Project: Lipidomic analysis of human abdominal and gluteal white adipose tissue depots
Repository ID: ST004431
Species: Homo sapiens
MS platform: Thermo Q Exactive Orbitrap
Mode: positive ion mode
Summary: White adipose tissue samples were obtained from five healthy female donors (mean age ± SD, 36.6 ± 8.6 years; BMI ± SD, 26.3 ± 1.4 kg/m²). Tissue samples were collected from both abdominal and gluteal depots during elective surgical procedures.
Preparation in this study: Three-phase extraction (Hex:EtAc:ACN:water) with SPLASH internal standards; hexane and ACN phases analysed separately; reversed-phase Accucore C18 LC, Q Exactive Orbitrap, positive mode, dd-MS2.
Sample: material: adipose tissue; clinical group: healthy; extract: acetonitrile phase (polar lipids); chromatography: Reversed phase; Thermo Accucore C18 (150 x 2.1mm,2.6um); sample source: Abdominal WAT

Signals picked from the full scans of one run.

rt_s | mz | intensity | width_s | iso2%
14 | 470.8532 | 2.8e4 | 32 | -
16 | 452.2346 | 2.3e4 | 27 | -
19 | 318.1916 | 2.4e4 | 19 | -
19 | 383.1796 | 1.9e4 | 16 | -
22 | 259.9162 | 1.9e4 | 24 | -
27 | 262.9263 | 2.1e4 | 35 | -
27 | 340.2601 | 2.1e4 | 21 | -
27 | 509.8159 | 2.0e4 | 16 | -
30 | 446.8278 | 2.2e4 | 16 | -
32 | 580.9195 | 2.3e4 | 27 | -
32 | 463.0819 | 2.2e4 | 29 | -
32 | 372.1669 | 2.0e4 | 13 | -
35 | 292.8640 | 1.9e4 | 11 | -
38 | 627.5407 | 2.2e4 | 24 | -
38 | 434.8546 | 2.1e4 | 19 | -
38 | 590.4278 | 1.8e4 | 21 | -
40 | 557.4459 | 2.1e4 | 11 | -
40 | 368.2650 | 2.1e4 | 19 | -
45 | 564.3598 | 2.8e5 | 10 | -
45 | 374.2540 | 2.4e5 | 10 | -
45 | 447.9045 | 1.6e5 | 13 | -
48 | 411.2628 | 3.4e5 | 10 | -
48 | 286.2018 | 2.3e5 | 19 | -
48 | 327.2019 | 2.2e5 | 8 | -
51 | 429.2367 | 3.8e5 | 10 | -
51 | 857.4651 | 3.4e5 | 13 | -
51 | 474.3454 | 2.9e5 | 10 | -
51 | 611.3913 | 2.8e5 | 16 | -
51 | 257.1367 | 2.7e5 | 13 | -
51 | 469.3150 | 1.7e5 | 10 | -
53 | 267.1575 | 4.5e5 | 11 | -
53 | 358.2594 | 4.3e5 | 13 | -
53 | 261.2224 | 3.7e5 | 16 | -
53 | 285.1681 | 3.2e5 | 19 | -
53 | 271.1527 | 2.6e5 | 10 | -
53 | 255.1587 | 2.0e5 | 26 | -
53 | 310.2230 | 1.6e5 | 13 | -
53 | 352.2480 | 1.4e5 | 37 | -
53 | 326.2331 | 1.2e5 | 34 | -
56 | 293.1969 | 3.6e5 | 8 | -
56 | 724.5112 | 1.6e5 | 11 | -
56 | 269.1751 | 1.3e5 | 29 | -
56 | 253.1438 | 1.2e5 | 21 | -
56 | 304.8962 | 1.1e5 | 11 | -
56 | 306.2433 | 1.1e5 | 42 | -
59 | 570.8259 | 3.3e5 | 19 | -
59 | 478.3531 | 2.0e5 | 13 | -
59 | 293.1733 | 1.6e5 | 21 | -
59 | 284.1861 | 9.5e4 | 19 | -
61 | 513.8099 | 4.4e5 | 27 | -
61 | 342.3005 | 3.7e5 | 11 | -
61 | 298.2383 | 3.3e5 | 11 | -
61 | 332.8718 | 2.9e5 | 24 | -
61 | 256.8510 | 2.9e5 | 43 | -
61 | 280.1859 | 2.9e5 | 29 | -
61 | 294.8789 | 1.8e5 | 147 | -
61 | 768.5379 | 1.7e5 | 29 | -
61 | 297.2064 | 1.6e5 | 16 | -
61 | 281.1748 | 1.4e5 | 11 | -
61 | 307.1895 | 1.4e5 | 35 | -
61 | 448.7966 | 1.0e5 | 21 | -
61 | 305.1733 | 9.1e4 | 11 | -
61 | 335.1833 | 8.2e4 | 11 | -
64 | 520.8177 | 3.6e5 | 24 | -
64 | 491.7967 | 3.0e5 | 32 | -
64 | 277.1437 | 2.9e5 | 13 | -
64 | 313.2377 | 2.8e5 | 13 | -
64 | 527.3674 | 2.6e5 | 19 | -
64 | 272.2227 | 2.4e5 | 21 | -
64 | 273.1841 | 2.2e5 | 19 | -
64 | 316.2485 | 2.1e5 | 19 | -
64 | 258.2069 | 2.0e5 | 19 | -
64 | 265.1804 | 1.7e5 | 29 | -
64 | 447.7889 | 1.6e5 | 24 | -
64 | 271.1906 | 1.3e5 | 24 | -
64 | 262.8884 | 1.2e5 | 147 | -
67 | 860.5944 | 4.9e5 | 13 | -
67 | 266.1749 | 4.4e5 | 16 | -
67 | 483.3418 | 4.3e5 | 11 | -
67 | 456.7941 | 3.9e5 | 24 | -
67 | 400.2488 | 3.7e5 | 13 | -
67 | 341.1961 | 3.3e5 | 11 | -
67 | 505.3540 | 2.9e5 | 11 | -
67 | 253.2167 | 2.9e5 | 37 | -
67 | 414.2855 | 2.5e5 | 13 | -
67 | 516.3897 | 2.5e5 | 21 | -
67 | 342.2640 | 2.3e5 | 21 | -
67 | 285.2064 | 2.0e5 | 37 | -
67 | 299.2223 | 1.9e5 | 32 | -
67 | 358.2958 | 1.8e5 | 43 | -
67 | 311.1852 | 1.6e5 | 19 | -
67 | 406.7867 | 1.6e5 | 32 | -
67 | 400.3069 | 1.5e5 | 24 | -
69 | 502.2808 | 4.4e5 | 16 | -
69 | 418.2446 | 3.3e5 | 19 | -
69 | 330.2644 | 3.0e5 | 21 | -
69 | 316.2852 | 2.7e5 | 19 | -
69 | 328.2485 | 2.3e5 | 29 | -
69 | 356.2799 | 2.2e5 | 16 | -
69 | 608.3879 | 1.7e5 | 19 | -
69 | 295.5304 | 1.5e5 | 27 | -
72 | 251.2009 | 4.2e5 | 35 | -
72 | 361.2350 | 2.9e5 | 19 | -
72 | 279.1958 | 2.5e5 | 19 | -
72 | 464.8054 | 1.8e5 | 27 | -
72 | 338.2692 | 1.6e5 | 27 | -
72 | 375.7674 | 1.6e5 | 35 | -
72 | 335.2203 | 8.5e4 | 48 | -
72 | 368.2801 | 7.8e4 | 40 | -
72 | 626.5369 | 6.9e4 | 149 | -
75 | 395.2906 | 4.5e5 | 19 | -
75 | 384.3116 | 3.4e5 | 16 | -
75 | 263.2011 | 2.3e5 | 19 | -
75 | 303.2326 | 1.9e5 | 16 | -
75 | 342.2279 | 1.1e5 | 34 | -
75 | 362.2903 | 1.0e5 | 61 | -
75 | 369.2644 | 7.9e4 | 37 | -
77 | 286.3109 | 4.3e5 | 11 | -
77 | 324.2750 | 3.6e5 | 8 | -
77 | 278.8939 | 2.1e5 | 149 | -
77 | 344.2801 | 1.7e5 | 24 | -
77 | 270.3161 | 1.6e5 | 16 | -
77 | 267.1743 | 1.4e5 | 13 | -
77 | 285.2428 | 9.6e4 | 32 | -
77 | 388.2548 | 9.4e4 | 131 | -
77 | 414.8684 | 9.3e4 | 147 | -
77 | 270.2435 | 8.7e4 | 29 | -
77 | 474.3802 | 8.3e4 | 131 | -
80 | 392.3532 | 2.8e5 | 11 | -
80 | 328.2851 | 2.7e5 | 27 | -
80 | 271.1699 | 2.6e5 | 16 | -
80 | 341.2693 | 1.7e5 | 19 | -
80 | 302.2695 | 1.0e5 | 24 | -
80 | 298.2744 | 7.9e4 | 11 | -
80 | 374.2903 | 5.3e4 | 40 | -
83 | 253.1803 | 4.5e5 | 11 | -
83 | 372.1367 | 4.4e5 | 13 | -
83 | 325.2013 | 4.2e5 | 11 | -
83 | 283.2274 | 4.0e5 | 24 | -
83 | 343.1320 | 1.5e5 | 19 | -
83 | 305.2102 | 1.5e5 | 32 | -
83 | 323.2216 | 1.1e5 | 21 | -
83 | 790.5897 | 9.2e4 | 16 | -
83 | 381.2626 | 5.2e4 | 11 | -
85 | 376.3066 | 4.6e5 | 16 | -
85 | 382.3171 | 3.4e5 | 11 | -
85 | 360.3115 | 2.6e5 | 11 | -
85 | 332.2801 | 2.3e5 | 16 | -
85 | 337.2361 | 2.2e5 | 19 | -
85 | 307.2266 | 1.3e5 | 24 | -
85 | 289.2168 | 1.1e5 | 43 | -
85 | 352.2851 | 1.1e5 | 16 | -
85 | 251.1648 | 9.2e4 | 22 | -
85 | 404.3381 | 7.9e4 | 19 | -
85 | 346.2958 | 5.8e4 | 16 | -
88 | 309.2063 | 2.7e5 | 24 | -
88 | 277.2167 | 1.5e5 | 85 | -
88 | 287.2009 | 1.2e5 | 19 | -
88 | 453.3261 | 1.1e5 | 13 | -
88 | 418.8808 | 9.5e4 | 101 | -
88 | 278.2484 | 6.0e4 | 11 | -
91 | 308.2227 | 4.3e5 | 8 | -
91 | 350.8931 | 1.3e5 | 141 | -
91 | 309.2427 | 1.1e5 | 37 | -
91 | 336.2537 | 8.6e4 | 11 | -
91 | 282.9055 | 6.2e4 | 83 | -
91 | 258.2070 | 4.5e4 | 24 | -
93 | 291.1958 | 2.3e5 | 14 | -
93 | 351.2534 | 1.4e5 | 13 | -
93 | 339.2171 | 1.3e5 | 11 | -
93 | 304.8960 | 8.5e4 | 125 | -
93 | 340.2851 | 7.3e4 | 64 | -
93 | 460.3644 | 6.9e4 | 67 | -
93 | 384.2753 | 6.1e4 | 16 | -
93 | 344.3164 | 5.7e4 | 24 | -
93 | 400.3430 | 4.8e4 | 19 | -
96 | 362.8663 | 1.8e5 | 128 | -
96 | 286.2746 | 8.3e4 | 19 | -
96 | 412.3428 | 4.0e4 | 37 | -
99 | 293.1753 | 2.5e5 | 11 | -
99 | 265.2168 | 2.5e5 | 13 | -
99 | 319.2259 | 1.4e5 | 51 | -
99 | 294.2427 | 1.3e5 | 29 | -
99 | 268.1994 | 1.1e5 | 13 | -
99 | 379.8566 | 6.3e4 | 120 | -
99 | 446.3489 | 4.6e4 | 24 | -
101 | 616.1780 | 4.4e5 | 13 | -
101 | 357.1478 | 3.3e5 | 19 | -
101 | 346.3131 | 2.0e5 | 11 | -
101 | 353.2694 | 1.9e5 | 32 | -
101 | 256.3004 | 1.7e5 | 11 | -
101 | 372.3115 | 1.4e5 | 43 | -
101 | 648.3868 | 1.1e5 | 19 | -
101 | 653.3422 | 1.0e5 | 16 | -
101 | 425.1355 | 9.9e4 | 21 | -
101 | 499.0799 | 7.4e4 | 13 | -
101 | 493.1234 | 6.0e4 | 13 | -
101 | 442.1259 | 5.5e4 | 13 | -
101 | 345.2642 | 5.2e4 | 115 | -
101 | 261.2218 | 4.6e4 | 21 | -
